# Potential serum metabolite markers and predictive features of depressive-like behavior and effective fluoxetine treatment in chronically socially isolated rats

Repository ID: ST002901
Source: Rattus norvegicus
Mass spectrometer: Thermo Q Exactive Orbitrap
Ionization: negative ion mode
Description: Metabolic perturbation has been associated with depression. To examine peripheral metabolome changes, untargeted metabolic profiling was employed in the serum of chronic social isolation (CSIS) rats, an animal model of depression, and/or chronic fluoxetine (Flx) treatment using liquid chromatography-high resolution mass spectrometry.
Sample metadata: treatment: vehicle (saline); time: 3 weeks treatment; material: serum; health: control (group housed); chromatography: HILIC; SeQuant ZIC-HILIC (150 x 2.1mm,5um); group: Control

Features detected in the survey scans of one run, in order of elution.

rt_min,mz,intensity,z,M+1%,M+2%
4.02,200.062,1.0e4,-,-,-
4.02,161.002,9.2e3,-,-,-
4.08,255.018,5.1e4,-,-,-
4.08,333.028,4.1e4,-,-,-
4.08,250.076,3.7e4,-,-,-
4.08,242.034,3.7e4,-,-,-
4.08,277.056,3.1e4,-,-,-
4.08,343.969,2.3e4,-,-,-
4.08,341.081,2.0e4,-,-,-
4.08,154.016,1.2e4,-,-,-
4.13,142.052,1.0e5,-,-,-
4.13,241.977,7.9e4,-,-,-
4.13,225.044,6.3e4,-,-,-
4.13,346.078,4.2e4,-,-,-
4.13,222.992,1.6e4,-,-,-
4.13,419.257,1.6e4,-,-,-
4.13,232.008,1.4e4,-,-,-
4.13,160.937,1.2e4,-,-,-
4.13,174.003,1.2e4,-,-,-
4.19,283.082,2.2e5,-,-,-
4.19,220.047,1.5e5,-,-,-
4.19,132.047,5.7e4,-,-,-
4.19,119.948,3.1e4,-,-,-
4.19,135.028,2.5e4,-,-,-
4.19,244.051,1.8e4,-,-,-
4.19,161.027,1.7e4,-,-,-
4.19,887.559,8.1e3,-,-,-
4.24,185.023,2.2e5,1,5,29
4.24,179.036,2.2e5,1,10,-
4.24,135.046,1.9e5,1,7,-
4.24,120.040,7.8e4,-,-,-
4.24,89.047,5.3e4,-,-,-
4.24,347.037,5.0e4,-,-,-
4.24,239.077,4.2e4,-,-,-
4.24,258.008,3.7e4,-,-,-
4.24,93.010,3.0e4,-,-,-
4.24,157.012,2.9e4,-,-,-
4.24,375.087,2.9e4,-,-,-
4.24,446.122,2.7e4,-,-,-
4.24,391.225,2.1e4,-,-,-
4.24,172.062,1.9e4,-,-,-
4.24,758.289,1.9e4,-,-,-
4.24,249.037,1.6e4,-,-,-
4.24,556.248,1.6e4,-,-,-
4.24,415.225,1.6e4,-,-,-
4.24,92.929,1.6e4,-,-,-
4.24,264.074,1.5e4,-,-,-
4.24,220.977,1.4e4,-,-,-
4.24,463.113,1.3e4,-,-,-
4.24,181.051,1.1e4,-,-,-
4.24,231.088,1.1e4,-,-,-
4.24,165.031,1.0e4,-,-,-
4.24,64.749,8.5e3,-,-,-
4.30,142.052,3.1e5,1,6,-
4.30,512.268,1.7e5,1,29,-
4.30,151.008,1.2e5,-,-,-
4.30,303.072,9.9e4,1,12,-
4.30,609.365,6.5e4,1,39,-
4.30,186.042,3.5e4,-,-,-
4.30,278.124,3.4e4,-,-,-
4.30,100.041,2.5e4,-,-,-
4.30,392.047,1.8e4,-,-,-
4.30,215.068,1.8e4,-,-,-
4.30,194.046,1.6e4,-,-,-
4.30,297.061,1.5e4,-,-,-
4.30,198.041,1.3e4,-,-,-
4.30,102.958,1.3e4,-,-,-
4.30,301.141,1.2e4,-,-,-
4.30,201.039,1.1e4,-,-,-
4.30,293.124,9.1e3,-,-,-
4.30,833.518,8.2e3,-,-,-
4.35,145.078,3.9e5,1,9,-
4.35,122.977,1.8e5,-,-,-
4.35,251.086,1.3e5,-,-,-
4.35,314.081,5.4e4,-,-,-
4.35,317.070,4.8e4,-,-,-
4.35,218.997,4.6e4,-,-,-
4.35,507.223,3.0e4,-,-,-
4.35,195.060,2.9e4,-,-,-
4.35,716.279,2.5e4,-,-,-
4.35,341.117,1.9e4,-,-,-
4.35,461.097,1.5e4,-,-,-
4.35,180.017,1.4e4,-,-,-
4.35,509.238,1.2e4,-,-,-
4.35,116.922,1.0e4,-,-,-
4.41,155.003,1.4e5,1,9,-
4.41,398.101,1.0e5,1,19,29
4.41,140.011,5.6e4,-,-,-
4.41,249.063,4.0e4,-,-,-
4.41,405.213,3.8e4,-,-,-
4.41,377.145,3.8e4,-,-,-
4.41,231.099,3.2e4,-,-,-
4.41,245.114,2.2e4,-,-,-
4.41,183.017,2.1e4,-,-,-
4.41,733.281,1.8e4,-,-,-
4.41,343.140,1.8e4,-,-,-
4.41,213.044,1.4e4,-,-,-
4.41,308.934,1.1e4,-,-,-
4.46,103.041,2.6e5,-,-,-
4.46,227.998,2.3e5,1,9,-
4.46,390.068,2.1e5,1,18,-
4.46,176.057,2.0e5,-,-,-
4.46,711.300,9.1e4,1,43,-
4.46,297.119,8.2e4,-,-,-
4.46,363.049,7.6e4,-,-,-
4.46,335.135,5.3e4,-,-,-
4.46,166.052,3.3e4,-,-,-
4.46,138.032,3.3e4,-,-,-
4.46,655.152,2.9e4,-,-,-
4.46,545.060,2.2e4,-,-,-
4.46,143.072,1.7e4,-,-,-
4.46,490.973,1.7e4,-,-,-
4.46,464.095,1.4e4,-,-,-
4.46,139.008,1.3e4,-,-,-
4.52,246.008,8.5e4,-,-,-
4.52,677.106,8.3e4,1,33,-
4.52,151.041,6.9e4,-,-,-
4.52,209.067,5.5e4,-,-,-
4.52,611.111,3.1e4,-,-,-
4.52,511.255,3.1e4,-,-,-
4.52,548.144,2.9e4,-,-,-
4.52,365.046,2.5e4,-,-,-
4.52,303.018,2.5e4,-,-,-
4.52,225.986,2.3e4,-,-,-
4.52,453.007,2.2e4,-,-,-
4.52,618.223,1.6e4,-,-,-
4.58,79.957,2.1e5,-,-,-
4.58,133.052,6.5e4,-,-,-
4.58,267.072,5.1e4,-,-,-
4.58,581.333,4.7e4,1,61,-
4.58,79.955,3.9e4,-,-,-
4.58,145.015,3.7e4,-,-,-
4.58,483.119,3.5e4,-,-,-
4.58,794.342,3.4e4,-,-,-
4.58,278.070,2.0e4,-,-,-
4.58,127.871,1.8e4,-,-,-
4.58,189.859,1.8e4,-,-,-
4.58,181.019,1.7e4,-,-,-
4.58,724.265,1.5e4,-,-,-
4.58,141.869,1.2e4,-,-,-
4.63,134.896,3.1e5,-,-,-
4.63,496.274,2.9e5,1,31,-
4.63,86.000,2.9e5,-,-,-
4.63,92.035,2.2e5,-,-,-
4.63,197.809,1.9e5,-,-,-
4.63,160.843,1.6e5,-,-,-
4.63,162.840,1.5e5,-,-,-
4.63,195.811,1.4e5,-,-,-
4.63,178.881,1.4e5,1,10,46
4.63,169.835,9.3e4,-,-,-
4.63,80.966,8.6e4,-,-,-
4.63,163.909,8.6e4,-,-,-
4.63,136.893,8.2e4,-,-,-
4.63,162.983,7.9e4,-,-,-
4.63,199.806,7.6e4,-,-,-
4.63,167.838,7.0e4,-,-,-
4.63,279.989,6.0e4,-,-,-
4.63,71.014,6.0e4,-,-,-
4.63,276.018,5.4e4,-,-,-
4.63,93.010,5.2e4,-,-,-
4.63,164.837,5.1e4,-,-,-
4.63,165.907,4.1e4,-,-,-
4.63,399.050,4.0e4,-,-,-
4.63,171.832,3.7e4,-,-,-
4.63,470.069,3.6e4,-,-,-
4.63,89.015,3.5e4,-,-,-
4.63,491.080,3.5e4,-,-,-
4.63,360.039,3.4e4,-,-,-
4.63,183.899,3.2e4,-,-,-
4.63,718.521,3.1e4,-,-,-
4.63,187.862,3.1e4,-,-,-
4.63,125.874,3.0e4,-,-,-
4.63,89.034,3.0e4,-,-,-
4.63,137.906,2.8e4,-,-,-
4.63,135.896,2.8e4,-,-,-
4.63,152.036,2.6e4,-,-,-
4.63,389.066,2.6e4,-,-,-
4.63,409.023,2.3e4,-,-,-
4.63,234.974,2.3e4,-,-,-
4.63,257.819,2.2e4,-,-,-
4.63,201.023,2.1e4,-,-,-
4.63,132.901,2.0e4,-,-,-
4.63,185.897,1.8e4,-,-,-
4.63,201.803,1.7e4,-,-,-
4.63,255.822,1.3e4,-,-,-
4.63,226.057,1.3e4,-,-,-
4.63,139.904,1.3e4,-,-,-
4.63,309.970,1.2e4,-,-,-
4.63,141.925,1.1e4,-,-,-
4.68,442.038,4.9e5,1,15,12
4.68,655.048,4.0e5,1,26,17
4.68,229.977,3.9e5,1,9,-
4.68,132.047,3.1e5,-,-,-
4.68,211.995,3.1e5,-,-,-
4.68,79.957,2.3e5,-,-,-
4.68,638.022,1.3e5,1,24,17
4.68,709.284,1.1e5,1,38,-
4.68,388.034,8.1e4,-,-,-
4.68,211.921,7.3e4,-,-,-
4.68,345.055,6.7e4,-,-,-
